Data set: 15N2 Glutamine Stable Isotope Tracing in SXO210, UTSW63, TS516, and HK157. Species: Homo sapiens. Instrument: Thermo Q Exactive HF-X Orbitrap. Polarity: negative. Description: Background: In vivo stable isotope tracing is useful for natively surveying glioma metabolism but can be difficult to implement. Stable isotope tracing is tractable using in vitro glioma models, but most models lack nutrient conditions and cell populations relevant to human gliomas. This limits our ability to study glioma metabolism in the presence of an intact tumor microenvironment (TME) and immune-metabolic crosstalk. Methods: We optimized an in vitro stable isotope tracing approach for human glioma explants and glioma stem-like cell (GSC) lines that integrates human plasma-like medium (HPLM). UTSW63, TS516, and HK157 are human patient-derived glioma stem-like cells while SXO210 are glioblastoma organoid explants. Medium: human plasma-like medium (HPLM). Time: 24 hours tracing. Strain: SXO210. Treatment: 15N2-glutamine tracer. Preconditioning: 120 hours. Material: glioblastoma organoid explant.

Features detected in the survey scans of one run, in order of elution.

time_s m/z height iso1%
230 139.040 5.7e4 -
230 169.050 5.6e4 -
230 93.009 5.3e4 -
231 171.831 6.9e4 -
233 169.833 1.8e5 -
233 351.148 6.4e4 -
234 167.836 1.9e5 -
234 138.987 1.8e5 -
234 185.154 7.4e4 -
234 200.912 6.5e4 -
234 113.952 5.9e4 -
234 316.879 5.7e4 -
235 158.046 6.1e4 -
236 101.080 6.4e4 -
236 171.832 5.2e4 -
237 447.192 8.7e4 -
237 147.066 6.9e4 -
237 121.026 6.1e4 -
238 95.986 9.2e4 -
239 117.056 2.9e5 -
239 286.177 6.8e4 -
239 146.966 6.1e4 -
241 175.097 7.7e4 -
241 158.127 6.6e4 -
241 257.600 5.8e4 -
241 516.208 5.4e4 -
242 193.070 1.7e5 -
242 200.129 1.4e5 -
243 122.033 7.5e5 5
243 159.102 2.9e5 -
243 293.143 7.3e4 -
243 169.017 6.2e4 -
244 297.101 1.0e5 -
244 111.045 5.9e4 -
245 158.082 1.0e5 -
246 130.931 1.1e5 -
246 79.957 7.6e4 -
248 431.228 2.2e5 -
249 101.042 7.6e4 -
250 188.093 8.7e4 -
251 209.045 7.3e4 -
251 432.232 5.6e4 -
251 148.906 5.2e4 -
252 80.965 2.0e5 -
252 79.957 1.2e5 -
255 114.936 1.0e6 -
257 124.004 5.4e4 -
258 94.998 9.1e4 -
259 176.038 5.7e5 8
260 98.061 1.1e5 -
260 179.071 6.3e4 -
263 83.025 3.5e5 -
263 182.997 1.1e5 -
263 211.097 8.8e4 -
263 225.207 8.0e4 -
263 132.929 6.2e4 -
263 146.046 6.0e4 -
264 147.066 2.3e5 -
265 129.056 6.9e5 -
266 146.024 3.2e5 -
266 117.056 2.5e5 -
267 151.007 3.2e5 -
267 247.118 1.1e5 -
268 156.991 5.9e5 -
268 326.110 5.7e5 13
268 136.991 3.5e5 -
268 99.045 8.0e4 -
268 119.059 6.1e4 -
270 302.066 2.5e5 -
270 266.089 2.3e5 -
270 304.063 7.1e4 -
270 244.906 5.5e4 -
271 315.181 1.5e5 21
271 258.171 6.3e4 -
272 146.028 2.7e5 -
272 221.066 5.9e4 -
273 174.023 1.6e5 -
273 458.203 1.5e5 28
273 417.213 1.5e5 29
273 202.051 5.6e4 -
273 124.004 5.5e4 -
274 232.924 4.2e5 -
274 154.947 3.1e5 -
274 292.891 1.1e5 -
274 309.101 1.0e5 -
274 310.902 9.5e4 -
274 370.868 6.7e4 -
274 174.954 6.4e4 -
275 165.015 5.4e4 -
277 156.991 6.4e5 -
277 96.009 2.1e5 -
278 186.113 1.0e6 9
278 85.029 4.9e5 -
278 196.065 1.7e5 -
278 148.061 1.4e5 -
279 145.050 2.1e5 -
279 314.161 1.2e5 -
279 225.205 9.0e4 -
279 145.014 7.8e4 -
279 340.924 7.0e4 -
